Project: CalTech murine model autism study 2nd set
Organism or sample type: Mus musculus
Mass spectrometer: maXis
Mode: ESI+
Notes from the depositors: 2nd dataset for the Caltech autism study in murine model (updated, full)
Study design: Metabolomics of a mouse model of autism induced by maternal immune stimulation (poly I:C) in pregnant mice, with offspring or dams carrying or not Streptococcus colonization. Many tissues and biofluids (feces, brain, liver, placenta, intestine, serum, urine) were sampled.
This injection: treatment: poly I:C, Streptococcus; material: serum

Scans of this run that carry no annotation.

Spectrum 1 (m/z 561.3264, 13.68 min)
Low (≤ 5 %): [87.047 / 140.066 / 142.023 / 153.006 / 214.880 / 284.232 / 289.151 / 310.304 / 313.223 / 315.068 / 326.919 / 342.773 / 346.023 / 348.868 / 415.257 / 422.890 / 434.933 / 492.915 / 515.329 / 524.401 / 543.504 / 559.197]
Mid (5–20 %): [226.955 / 469.317 / 558.384]
Top (> 50 %): [559.383 / 559.518 / 561.325]

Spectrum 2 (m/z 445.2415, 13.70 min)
Low (≤ 5 %): [135.002 / 162.044 / 225.152 / 250.923 / 251.021 / 272.773 / 279.024 / 314.862 / 315.015 / 319.018 / 329.911 / 353.225 / 377.961]
Mid (5–20 %): [80.947 / 82.946 / 218.922 / 244.903 / 260.946 / 276.920 / 303.086 / 357.195 / 399.229 / 430.995 / 443.145 / 443.297 / 443.358]
High (20–50 %): [216.922]
Top (> 50 %): [445.246]

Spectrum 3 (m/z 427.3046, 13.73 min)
Low (≤ 5 %): [80.947 / 108.983 / 133.084 / 134.947 / 177.087 / 205.023 / 216.921 / 218.985 / 252.874 / 256.827 / 288.954 / 290.954 / 291.876 / 298.860 / 299.849 / 310.842 / 333.289 / 359.190 / 366.968 / 368.975 / 410.975]
Mid (5–20 %): [226.947 / 298.986 / 314.826 / 362.939 / 378.829]
High (20–50 %): [90.977]
Top (> 50 %): [427.303]

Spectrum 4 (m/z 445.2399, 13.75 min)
Low (≤ 5 %): [82.943 / 90.976 / 107.966 / 183.002 / 184.977 / 218.040 / 276.880 / 319.162 / 324.809 / 376.957 / 399.175 / 425.021 / 442.322 / 443.259]
Mid (5–20 %): [80.948 / 190.880 / 205.112 / 206.896 / 216.900 / 216.923 / 226.952 / 252.951 / 314.689 / 399.223 / 399.256 / 443.297]
High (20–50 %): [443.337]
Top (> 50 %): [445.242]

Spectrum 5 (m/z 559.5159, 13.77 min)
Low (≤ 5 %): [80.933 / 128.957 / 190.906 / 198.863 / 249.000 / 254.148 / 268.811 / 274.890 / 300.816 / 392.820 / 432.855 / 539.002 / 550.598]
Mid (5–20 %): [145.086 / 203.128 / 216.928 / 226.951 / 227.963 / 255.063 / 288.843 / 457.277 / 515.320 / 516.316 / 556.359 / 556.724 / 557.417 / 557.450]
Top (> 50 %): [559.516]

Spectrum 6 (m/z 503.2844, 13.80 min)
Mid (5–20 %): [80.951 / 82.943 / 170.985 / 186.878 / 189.044 / 190.896 / 200.008 / 208.897 / 216.924 / 218.899 / 223.113 / 226.940 / 253.036 / 270.983 / 272.980 / 285.071 / 290.867 / 315.862 / 374.921 / 386.977 / 399.238 / 455.996 / 457.272 / 459.288 / 501.298 / 501.338 / 501.381]
Top (> 50 %): [503.284]

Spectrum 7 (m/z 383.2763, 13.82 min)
Low (≤ 5 %): [266.848]
Mid (5–20 %): [80.948 / 131.008 / 135.005 / 145.085 / 148.935 / 157.028 / 177.038 / 188.911 / 190.916 / 216.926 / 216.963 / 218.914 / 244.946 / 249.084 / 258.927 / 315.201 / 317.130 / 324.903 / 337.101 / 338.348 / 341.193 / 343.965 / 365.217 / 380.999 / 381.262 / 381.300]
Top (> 50 %): [383.278]

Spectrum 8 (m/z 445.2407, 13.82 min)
Low (≤ 5 %): [90.979 / 107.966 / 157.030 / 190.898 / 192.901 / 235.061 / 273.148 / 275.898 / 307.903 / 344.025 / 358.842 / 385.259 / 389.985 / 400.723 / 401.959 / 443.385]
Mid (5–20 %): [80.949 / 82.944 / 132.989 / 135.001 / 216.921 / 217.918 / 218.919 / 276.882 / 353.238 / 443.268 / 443.303]
Top (> 50 %): [445.243]

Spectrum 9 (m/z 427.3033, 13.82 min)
Low (≤ 5 %): [90.961 / 148.936 / 249.138 / 256.966 / 278.941 / 290.963 / 310.829 / 318.928 / 381.316 / 383.974]
Mid (5–20 %): [138.909 / 162.988 / 171.039 / 196.874 / 205.025 / 206.907 / 217.079 / 226.950 / 242.819 / 256.815 / 329.706 / 362.930 / 368.991 / 372.156 / 380.896 / 425.347]
High (20–50 %): [90.977]
Top (> 50 %): [427.306]

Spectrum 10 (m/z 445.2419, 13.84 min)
Low (≤ 5 %): [184.891 / 186.935 / 208.961 / 246.945 / 261.011 / 276.878 / 284.865 / 288.854 / 374.967 / 396.799]
Mid (5–20 %): [80.950 / 148.939 / 208.894 / 221.100 / 252.890 / 274.876 / 280.836 / 306.824 / 358.190 / 382.056 / 387.168 / 399.242 / 401.934 / 443.205 / 443.273 / 443.349]
High (20–50 %): [216.922]
Top (> 50 %): [445.240]

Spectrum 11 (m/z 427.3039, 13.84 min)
Low (≤ 5 %): [80.948 / 138.901 / 158.966 / 173.133 / 190.897 / 193.016 / 200.953 / 233.091 / 240.987 / 242.859 / 246.082 / 256.821 / 258.958 / 281.076 / 288.946 / 294.947 / 307.164 / 307.193 / 311.183 / 371.159 / 425.286]
Mid (5–20 %): [135.004 / 176.064 / 260.955 / 424.270 / 425.361]
High (20–50 %): [90.977]
Top (> 50 %): [427.304]

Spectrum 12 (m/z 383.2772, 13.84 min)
Low (≤ 5 %): [158.013 / 218.920 / 258.878 / 274.185]
Mid (5–20 %): [80.949 / 82.941 / 90.978 / 98.921 / 135.007 / 184.890 / 204.124 / 205.933 / 208.101 / 228.028 / 260.949 / 299.142 / 308.097 / 338.340 / 381.236 / 381.285]
High (20–50 %): [216.922]
Top (> 50 %): [383.277]

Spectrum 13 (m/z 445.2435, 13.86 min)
Low (≤ 5 %): [198.199 / 200.929 / 218.921 / 223.883 / 236.902 / 261.060 / 308.090 / 316.841 / 429.360 / 442.987 / 443.154]
Mid (5–20 %): [80.949 / 89.059 / 199.988 / 206.898 / 208.895 / 216.924 / 226.947 / 227.181 / 280.818 / 293.089 / 399.229 / 400.230 / 443.275 / 443.304 / 443.331 / 443.362]
Top (> 50 %): [445.242]

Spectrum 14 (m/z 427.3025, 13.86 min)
Mid (5–20 %): [82.944 / 96.918 / 134.996 / 140.896 / 162.995 / 171.033 / 184.887 / 190.897 / 192.960 / 216.928 / 219.064 / 220.846 / 226.952 / 229.910 / 231.010 / 248.075 / 249.036 / 264.858 / 288.130 / 310.832 / 314.880 / 370.690 / 371.209 / 381.272 / 400.118 / 403.015 / 424.350]
Top (> 50 %): [427.308]

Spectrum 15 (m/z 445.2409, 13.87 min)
Low (≤ 5 %): [132.989 / 184.887 / 218.925 / 279.112 / 299.165 / 309.241 / 342.195 / 382.903 / 400.238]
Mid (5–20 %): [90.977 / 158.967 / 206.888 / 208.894 / 216.919 / 226.948 / 273.931 / 276.802 / 316.909 / 316.970 / 399.184 / 399.243 / 404.974 / 419.971 / 422.987 / 443.210]
High (20–50 %): [80.949 / 443.296]
Top (> 50 %): [445.240]

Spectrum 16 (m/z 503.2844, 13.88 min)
Low (≤ 5 %): [168.075 / 168.217 / 176.025 / 286.319 / 337.153 / 399.233]
Mid (5–20 %): [80.945 / 90.972 / 165.929 / 175.040 / 216.923 / 228.961 / 252.856 / 256.819 / 266.878 / 270.978 / 286.812 / 315.190 / 362.798 / 369.220 / 378.812 / 388.979 / 419.005 / 457.283 / 461.000 / 462.989]
High (20–50 %): [501.324]
Top (> 50 %): [503.283]

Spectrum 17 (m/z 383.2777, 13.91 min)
Low (≤ 5 %): [96.923 / 177.017 / 215.032 / 229.061 / 259.134 / 336.288 / 339.957 / 341.195]
Mid (5–20 %): [80.948 / 90.981 / 164.915 / 165.082 / 187.894 / 190.074 / 214.830 / 216.897 / 216.921 / 266.978 / 302.832 / 318.989 / 323.170 / 323.251 / 324.891 / 332.982 / 340.846 / 381.181 / 381.291]
Top (> 50 %): [383.277]

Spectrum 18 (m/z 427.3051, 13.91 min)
Low (≤ 5 %): [188.907 / 198.859 / 208.891 / 226.947 / 286.993 / 343.901 / 379.189 / 405.206 / 425.188 / 425.285]
Mid (5–20 %): [83.049 / 90.978 / 135.001 / 162.998 / 164.023 / 168.067 / 184.893 / 197.061 / 204.986 / 208.047 / 214.925 / 256.952 / 284.909 / 292.843 / 340.978 / 362.924 / 384.968]
Top (> 50 %): [427.302]

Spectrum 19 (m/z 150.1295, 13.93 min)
Low (≤ 5 %): [124.082]
Mid (5–20 %): [80.948 / 82.947 / 94.960]
Top (> 50 %): [150.128]

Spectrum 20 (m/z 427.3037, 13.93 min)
Low (≤ 5 %): [80.949 / 90.978 / 112.089 / 158.963 / 184.993 / 212.090 / 218.898 / 226.951 / 246.917 / 259.023 / 260.984 / 266.903 / 268.843 / 278.873 / 297.132 / 301.846 / 361.153 / 378.991 / 387.237 / 424.502 / 425.027]
Mid (5–20 %): [135.004 / 256.820 / 258.884 / 286.987 / 314.861 / 425.284]
Top (> 50 %): [427.307]

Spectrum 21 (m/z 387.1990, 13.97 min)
Low (≤ 5 %): [134.997 / 184.891 / 201.977 / 272.968 / 343.193 / 348.146 / 384.184]
Mid (5–20 %): [80.948 / 90.978 / 184.976 / 190.909 / 198.863 / 200.857 / 216.903 / 216.924 / 218.855 / 242.853 / 265.963 / 295.171 / 341.195 / 349.281 / 362.865]
High (20–50 %): [218.919]
Top (> 50 %): [385.253 / 387.197]

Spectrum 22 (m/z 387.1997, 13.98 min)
Low (≤ 5 %): [138.093 / 140.961 / 141.126 / 168.078 / 184.891 / 269.955 / 270.910 / 273.151 / 312.765 / 318.965 / 326.951 / 327.995 / 339.350 / 341.135 / 370.168]
Mid (5–20 %): [80.947 / 82.946 / 90.975 / 128.946 / 135.007 / 190.899 / 216.922 / 218.922 / 241.108 / 304.675 / 341.200]
High (20–50 %): [385.263]
Top (> 50 %): [387.201]

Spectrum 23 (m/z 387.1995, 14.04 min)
Low (≤ 5 %): [118.963 / 132.991 / 184.887 / 203.031 / 246.117 / 268.989 / 302.967 / 328.986 / 339.209 / 342.210 / 343.237 / 364.785 / 369.080 / 385.110 / 385.224]
Mid (5–20 %): [90.980 / 134.020 / 135.004 / 172.923 / 190.893 / 208.918 / 216.927 / 282.105 / 341.151 / 341.202]
High (20–50 %): [80.947]
Top (> 50 %): [385.258 / 387.202]

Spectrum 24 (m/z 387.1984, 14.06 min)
Low (≤ 5 %): [80.951 / 101.069 / 185.043 / 213.895 / 301.005 / 318.990 / 345.009]
Mid (5–20 %): [82.950 / 132.987 / 177.001 / 216.918 / 218.916 / 273.013 / 283.157 / 288.934 / 300.830 / 304.976 / 320.950 / 341.191]
High (20–50 %): [90.978 / 385.254 / 385.286]
Top (> 50 %): [387.198]

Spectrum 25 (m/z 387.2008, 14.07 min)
Low (≤ 5 %): [149.002 / 190.897 / 202.993 / 218.896 / 220.845 / 262.952 / 301.191 / 316.978 / 317.013 / 319.140 / 320.949 / 366.855 / 383.755]
Mid (5–20 %): [80.948 / 90.981 / 135.005 / 149.048 / 180.875 / 189.046 / 192.072 / 216.923 / 218.923 / 341.201 / 384.963 / 385.180 / 385.219]
High (20–50 %): [385.258]
Top (> 50 %): [387.199]

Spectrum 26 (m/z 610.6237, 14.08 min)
Low (≤ 5 %): [128.956 / 129.833 / 157.084 / 269.001 / 357.059 / 417.220 / 444.803 / 567.589]
Mid (5–20 %): [87.032 / 281.290 / 282.253 / 283.279 / 284.281 / 287.688 / 300.305 / 309.331 / 310.279 / 327.344 / 328.344 / 565.458 / 565.516 / 608.917]
High (20–50 %): [299.311 / 311.318 / 566.569]
Top (> 50 %): [282.281 / 310.314 / 565.570]

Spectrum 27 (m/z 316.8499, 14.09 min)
Low (≤ 5 %): [184.895]
Mid (5–20 %): [107.967 / 123.068 / 124.913 / 128.955 / 132.989 / 134.023 / 148.943 / 163.041 / 190.899 / 201.218 / 209.919 / 216.927 / 221.862 / 242.185 / 256.995 / 258.816 / 287.882 / 303.110 / 311.978 / 315.136]
High (20–50 %): [90.976]
Top (> 50 %): [80.947]

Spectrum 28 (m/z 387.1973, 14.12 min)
Low (≤ 5 %): [82.945 / 215.070 / 217.920 / 219.926 / 220.842 / 259.127 / 262.937 / 283.040 / 317.211 / 319.024 / 341.197 / 348.916 / 385.128]
Mid (5–20 %): [90.974 / 135.003 / 148.987 / 162.992 / 184.889 / 216.924 / 218.852 / 218.920 / 329.172 / 342.050 / 343.926]
High (20–50 %): [80.948 / 385.246]
Top (> 50 %): [387.200]

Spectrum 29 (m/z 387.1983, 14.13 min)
Low (≤ 5 %): [120.985 / 155.971 / 183.064 / 217.955 / 229.142 / 232.978 / 248.983 / 252.872 / 268.996 / 285.100 / 317.143 / 318.078 / 321.198 / 339.348 / 339.907 / 385.308]
Mid (5–20 %): [80.948 / 82.945 / 90.974 / 184.895 / 216.917 / 218.920 / 238.974 / 249.019 / 341.198 / 385.194]
Top (> 50 %): [385.256 / 387.199]

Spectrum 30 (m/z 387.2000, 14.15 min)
Mid (5–20 %): [80.945 / 82.946 / 96.920 / 123.116 / 137.005 / 141.015 / 148.928 / 202.995 / 208.912 / 216.925 / 218.924 / 220.953 / 264.974 / 283.145 / 284.148 / 302.176 / 304.980 / 317.943 / 320.946 / 339.255 / 341.203 / 342.190 / 358.182 / 385.139 / 385.300 / 385.357]
Top (> 50 %): [385.256 / 387.199]
